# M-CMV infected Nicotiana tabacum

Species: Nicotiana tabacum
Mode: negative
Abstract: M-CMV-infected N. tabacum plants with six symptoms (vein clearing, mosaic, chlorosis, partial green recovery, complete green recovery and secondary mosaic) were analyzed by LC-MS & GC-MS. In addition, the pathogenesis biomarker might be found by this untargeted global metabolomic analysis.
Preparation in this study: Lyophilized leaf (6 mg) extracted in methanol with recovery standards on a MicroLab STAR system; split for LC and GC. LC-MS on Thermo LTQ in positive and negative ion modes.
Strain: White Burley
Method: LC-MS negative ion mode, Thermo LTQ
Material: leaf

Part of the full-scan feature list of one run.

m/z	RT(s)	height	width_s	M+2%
475.5	306	1.1e3	2	-
844.6	306	1.1e3	3	-
436.6	306	9.3e2	4	-
521.4	306	8.6e2	10	-
502.4	306	8.6e2	4	-
547.4	306	8.3e2	4	-
457.4	306	6.7e2	9	-
806.6	306	5.3e2	8	-
579.2	307	3.4e3	2	-
349.3	307	2.7e3	3	-
545.3	307	2.3e3	2	-
426.3	307	1.7e3	2	-
483.4	307	1.7e3	8	-
348.4	307	1.4e3	3	-
727.5	307	1.1e3	16	-
463.4	307	1.1e3	12	-
474.4	307	7.6e2	5	-
320.4	307	7.5e2	5	-
911.4	307	6.5e2	6	-
518.4	307	6.0e2	3	-
781.4	307	5.8e2	4	-
367.3	307	3.6e3	2	-
645.5	307	2.3e3	3	-
623.3	307	1.2e3	4	-
286.5	307	1.1e3	9	-
583.5	307	9.2e2	4	-
757.3	307	9.0e2	4	-
916.2	307	6.6e2	7	-
322.3	307	3.3e3	2	-
323.4	307	2.7e3	4	-
377.3	307	1.8e3	4	-
237.3	307	1.7e3	2	-
378.3	307	1.3e3	6	-
410.3	307	1.0e3	6	-
390.9	307	8.5e2	6	-
770.5	307	7.0e2	10	-
544.5	307	6.7e2	10	-
533.2	307	6.7e2	3	-
479.4	307	6.5e2	13	-
759.5	307	6.3e2	4	-
585.4	307	6.1e2	20	-
373.4	308	2.4e3	7	-
206.4	308	2.3e3	2	-
501.3	308	1.7e3	4	-
462.7	308	1.2e3	3	-
358.4	308	9.9e2	3	-
354.4	308	7.8e2	10	-
601.4	308	7.5e2	2	-
504.4	308	6.2e2	6	-
240.2	308	6.1e2	4	-
497.3	308	2.8e3	2	-
701.3	308	2.2e3	3	-
386.4	308	1.2e3	6	-
392.5	308	1.1e3	6	-
721.2	308	9.9e2	3	-
452.7	308	6.2e2	5	-
621.1	309	5.0e3	2	-
619.2	309	4.1e3	3	-
288.3	309	2.5e3	3	-
160.4	309	1.8e3	9	-
715.4	309	1.8e3	2	-
389.2	309	1.1e3	9	-
289.2	309	9.8e2	4	-
904.6	309	9.1e2	2	-
388.5	309	9.1e2	17	-
271.4	309	4.3e3	9	-
443.2	309	2.8e3	2	-
342.4	309	2.2e3	3	-
609.5	309	1.6e3	5	-
627.5	309	1.6e3	4	-
431.2	309	1.4e3	7	-
414.5	309	9.7e2	9	-
643.5	309	6.9e2	5	-
439.4	309	5.4e2	4	-
249.2	310	5.3e3	2	-
628.5	310	1.1e3	2	-
858.5	310	1.0e3	9	-
300.5	310	7.7e2	3	-
496.5	310	6.5e2	4	-
578.6	310	6.4e2	4	-
479.5	310	5.9e2	2	-
815.7	310	2.8e3	15	-
930.3	310	1.9e3	5	-
631.4	310	1.2e3	10	-
612.8	310	1.1e3	3	-
943.6	310	1.0e3	3	-
245.2	310	9.0e2	17	-
381.3	311	5.2e3	2	-
490.4	311	9.8e2	5	-
486.6	311	8.6e2	8	-
244.3	311	8.1e2	6	-
803.6	311	6.9e2	3	-
265.3	311	2.7e3	3	-
363.3	311	1.9e3	4	-
268.4	311	1.4e3	3	-
689.5	311	1.3e3	9	-
662.2	311	8.9e2	4	-
615.4	311	7.7e2	3	-
442.8	311	7.1e2	3	-
264.4	312	4.8e3	2	-
351.3	312	3.3e3	3	-
301.3	312	2.5e3	3	-
869.1	312	2.0e3	9	-
412.4	312	1.2e3	10	-
823.4	312	1.2e3	9	-
951.3	312	1.2e3	3	-
507.5	312	8.4e2	5	-
726.6	312	7.4e2	3	-
531.5	312	5.7e2	3	-
921.4	312	3.8e3	2	-
290.3	312	2.7e3	2	-
415.3	312	2.4e3	8	-
931.3	312	2.0e3	7	-
671.3	312	2.0e3	3	-
382.4	312	1.9e3	3	-
454.7	312	1.4e3	4	-
696.7	312	1.4e3	8	-
509.3	312	1.3e3	5	-
755.4	312	8.7e2	10	-
535.5	312	7.4e2	9	-
728.6	312	7.1e2	6	-
414.0	313	4.9e3	2	-
395.4	313	4.8e3	2	-
193.2	313	4.7e3	2	-
460.4	313	3.1e3	2	-
505.5	313	2.6e3	3	-
396.4	313	2.4e3	3	-
696.5	313	2.1e3	4	-
930.7	313	2.0e3	5	-
455.5	313	1.8e3	3	-
467.4	313	1.6e3	5	-
828.3	313	1.5e3	3	-
475.2	313	1.5e3	2	-
443.5	313	1.3e3	3	-
928.8	313	1.1e3	6	-
747.7	313	9.8e2	3	-
306.4	313	8.8e2	7	-
574.5	313	7.5e2	3	-
840.5	313	6.7e2	13	-
564.7	313	6.6e2	5	-
393.4	313	2.4e3	3	-
632.4	313	2.3e3	3	-
394.5	313	1.7e3	2	-
695.5	313	1.7e3	10	-
549.3	313	1.6e3	3	-
451.5	313	1.4e3	3	-
771.2	313	9.7e2	7	-
86.2	313	9.6e2	8	-
690.6	313	8.7e2	12	-
944.0	313	8.3e2	11	-
647.9	313	7.9e2	6	-
649.0	314	4.9e3	2	-
341.4	314	4.4e3	2	-
369.3	314	3.2e3	2	-
320.4	314	2.7e3	2	-
709.6	314	2.6e3	3	-
685.0	314	2.5e3	3	-
111.2	314	2.0e3	10	-
392.6	314	1.3e3	6	-
713.6	314	1.1e3	8	-
565.4	314	1.1e3	5	-
364.5	314	1.0e3	5	-
557.5	314	8.5e2	7	-
441.4	314	8.4e2	18	-
432.6	314	8.1e2	5	-
547.6	314	7.8e2	5	-
261.3	314	7.7e2	11	-
752.5	314	6.8e2	5	-
934.9	314	2.2e3	2	-
684.4	314	2.0e3	5	-
221.3	314	2.0e3	3	-
422.5	314	1.5e3	3	-
659.4	314	1.5e3	4	-
391.4	314	1.2e3	5	-
429.2	314	1.1e3	11	-
918.5	314	9.4e2	4	-
259.3	314	9.1e2	12	-
471.4	314	8.0e2	16	-
763.6	314	6.7e2	4	-
753.5	314	5.6e2	4	-
314.7	315	4.1e3	3	-
537.3	315	4.1e3	2	-
655.4	315	2.7e3	2	-
657.3	315	2.3e3	3	-
912.8	315	2.3e3	4	-
669.5	315	1.6e3	7	-
424.5	315	1.1e3	4	-
527.5	315	9.9e2	7	-
644.5	315	8.5e2	4	-
667.6	315	3.2e3	3	-
399.3	315	2.8e3	5	-
681.6	315	2.1e3	7	-
666.8	315	2.0e3	5	-
328.5	315	1.5e3	8	-
647.6	315	1.2e3	6	-
416.3	315	1.2e3	14	-
421.3	315	1.1e3	6	-
908.2	315	1.0e3	8	-
490.5	315	1.0e3	3	-
326.4	315	8.9e2	13	-
511.4	315	8.8e2	6	-
740.7	315	8.3e2	3	-
893.6	315	8.1e2	5	-
677.2	316	4.3e3	3	-
793.7	316	4.2e3	19	-
384.3	316	1.4e3	7	-
380.4	316	1.1e3	3	-
829.7	316	9.8e2	10	-
469.4	316	8.1e2	6	-
275.3	316	6.6e2	4	-
144.4	316	4.0e3	4	-
338.4	316	3.1e3	3	-
529.2	316	1.9e3	3	-
651.6	316	1.8e3	3	-
652.7	316	1.6e3	3	-
867.9	316	1.4e3	9	-
388.7	316	1.4e3	5	-
363.0	316	1.3e3	3	-
731.6	316	1.2e3	3	-
952.2	316	1.1e3	9	-
394.4	316	1.1e3	3	-
464.4	316	7.3e2	7	-
715.6	316	7.0e2	3	-
383.4	317	2.4e3	6	-
156.5	317	1.8e3	4	-
757.5	317	1.5e3	1	-
479.4	317	1.3e3	2	-
781.7	317	9.8e2	9	-
286.4	317	9.0e2	6	-
458.4	317	8.6e2	4	-
390.5	317	7.8e2	8	-
930.2	317	3.0e3	9	-
725.6	317	2.9e3	3	-
308.4	317	2.6e3	4	-
883.2	317	2.6e3	5	-
402.3	317	1.8e3	5	-
457.3	317	1.4e3	6	-
374.5	317	1.3e3	5	-
407.4	317	1.2e3	16	-
274.4	317	1.1e3	8	-
370.4	317	1.1e3	13	-
212.2	317	1.0e3	6	-
362.4	317	8.8e2	4	-
626.8	317	7.0e2	4	-
243.3	317	4.8e3	5	-
596.5	317	3.7e3	2	-
233.3	317	3.2e3	2	-
960.6	317	2.6e3	2	-
611.5	317	1.9e3	3	-
909.3	317	1.1e3	5	-
584.4	317	8.5e2	3	-
932.7	318	4.8e3	3	-
365.2	318	4.8e3	2	-
300.4	318	4.2e3	2	-
901.9	318	3.8e3	2	-
973.2	318	3.1e3	2	-
711.6	318	2.5e3	3	-
612.6	318	2.4e3	2	-
942.7	318	1.8e3	4	-
959.3	318	1.2e3	4	-
931.7	318	9.6e2	3	-
674.6	318	4.7e3	3	-
250.4	318	4.7e3	5	-
356.4	318	2.9e3	5	-
933.4	318	2.8e3	3	-
226.4	318	2.6e3	6	-
439.4	318	2.5e3	2	-
628.6	318	2.5e3	2	-
401.3	318	2.1e3	6	-
842.7	318	1.8e3	7	-
904.0	318	1.3e3	6	-
205.3	318	1.3e3	2	-
526.7	318	1.3e3	5	-
943.4	318	1.2e3	7	-
743.5	318	1.1e3	3	-
742.7	318	8.1e2	4	-
671.3	319	4.2e3	2	-
225.2	319	3.9e3	3	-
657.1	319	3.8e3	3	-
673.5	319	3.4e3	5	-
949.1	319	2.6e3	2	-
466.8	319	1.2e3	4	-
796.6	319	8.9e2	9	-
855.6	319	8.5e2	8	-
661.7	319	2.7e3	3	-
292.3	319	2.2e3	6	-
947.9	319	1.7e3	3	-
751.1	319	1.5e3	2	-
943.9	319	1.3e3	5	-
420.5	319	1.2e3	4	-
244.3	319	1.1e3	5	-
525.4	319	9.1e2	2	-
535.3	319	8.7e2	3	-
850.4	319	8.6e2	5	-
427.3	320	2.8e3	3	-
413.3	320	2.8e3	3	-
807.9	320	2.0e3	11	-
631.5	320	1.7e3	5	-
428.6	320	1.7e3	4	-
207.2	320	1.6e3	21	-
909.9	320	1.5e3	4	-
624.8	320	1.5e3	5	-
85.0	320	1.4e3	23	-
529.5	320	1.3e3	4	-
864.5	320	9.6e2	3	-
954.3	320	8.0e2	9	-
521.5	320	7.7e2	3	-
774.8	320	3.0e3	5	-
328.7	320	2.2e3	4	-
305.4	320	1.9e3	4	-
882.7	320	1.3e3	3	-
952.4	320	1.0e3	4	-
876.7	320	6.5e2	2	-
263.3	321	5.3e3	4	-
621.1	321	5.0e3	3	-
541.5	321	3.1e3	3	-
539.5	321	2.4e3	4	-
599.5	321	1.8e3	5	-
540.6	321	1.6e3	3	-
429.5	321	1.1e3	8	-
527.5	321	4.4e3	5	-
323.3	321	4.1e3	5	-
779.6	321	3.6e3	12	-
967.8	321	1.4e3	5	-
457.7	321	1.3e3	3	-
382.3	321	1.3e3	7	-
543.4	321	1.0e3	6	-
591.7	321	8.1e2	4	-
565.6	321	7.9e2	3	-
614.5	322	5.0e3	2	-
395.2	322	4.1e3	5	-
869.4	322	3.7e3	7	-
474.5	322	2.9e3	3	-
672.7	322	2.5e3	5	-
645.1	322	2.4e3	3	-
604.6	322	2.3e3	2	-
713.6	322	1.8e3	2	-
781.5	322	1.8e3	6	-
589.7	322	1.4e3	4	-
489.4	322	1.3e3	14	-
753.7	322	1.2e3	8	-
585.6	322	9.4e2	3	-
448.6	322	2.1e3	5	-
409.4	322	2.0e3	3	-
411.6	322	2.0e3	4	-
414.2	322	1.7e3	2	-
959.7	322	1.7e3	4	-
723.8	322	1.5e3	3	-
908.9	322	1.3e3	8	-
616.4	322	1.3e3	3	-
901.5	322	1.1e3	4	-
690.9	322	9.8e2	4	-
315.4	322	4.3e3	2	-
275.3	322	2.3e3	3	-
709.5	322	2.1e3	3	-
629.5	322	2.0e3	6	-
231.3	322	1.4e3	5	-
867.6	322	1.4e3	13	-
856.4	322	1.0e3	4	-
813.6	323	4.9e3	3	-
106.3	323	4.7e3	6	-
360.5	323	4.1e3	23	-
322.5	323	3.0e3	5	-
94.0	323	2.9e3	223	-
361.4	323	2.9e3	8	-
482.5	323	2.8e3	3	-
916.5	323	2.4e3	10	-
689.0	323	2.2e3	5	-
336.8	323	1.9e3	4	-
480.5	323	1.8e3	3	-
803.9	323	1.6e3	6	-
715.6	323	1.4e3	7	-
424.6	323	1.2e3	5	-
625.5	323	1.2e3	6	-
314.4	323	4.7e3	3	-
413.1	323	3.5e3	5	-
844.4	323	3.5e3	4	-
795.6	323	3.2e3	4	-
601.4	323	2.6e3	2	-
546.6	323	2.4e3	4	-
152.1	323	2.2e3	75	-
772.0	323	1.9e3	3	-
368.5	323	1.9e3	7	-
608.5	323	1.8e3	3	-
823.5	323	1.7e3	4	-
837.4	323	1.7e3	4	-
573.4	323	1.6e3	7	-
175.1	323	1.6e3	16	-
535.5	323	1.5e3	3	-
741.6	323	1.4e3	8	-
896.5	323	1.2e3	3	-
356.2	324	2.6e3	7	-
177.1	324	2.5e3	4	-
668.5	324	2.3e3	2	-
553.4	324	2.3e3	3	-
168.2	324	2.2e3	3	-
911.3	324	2.1e3	2	-
730.7	324	1.8e3	2	-
686.6	324	1.6e3	4	-
892.2	324	1.4e3	4	-
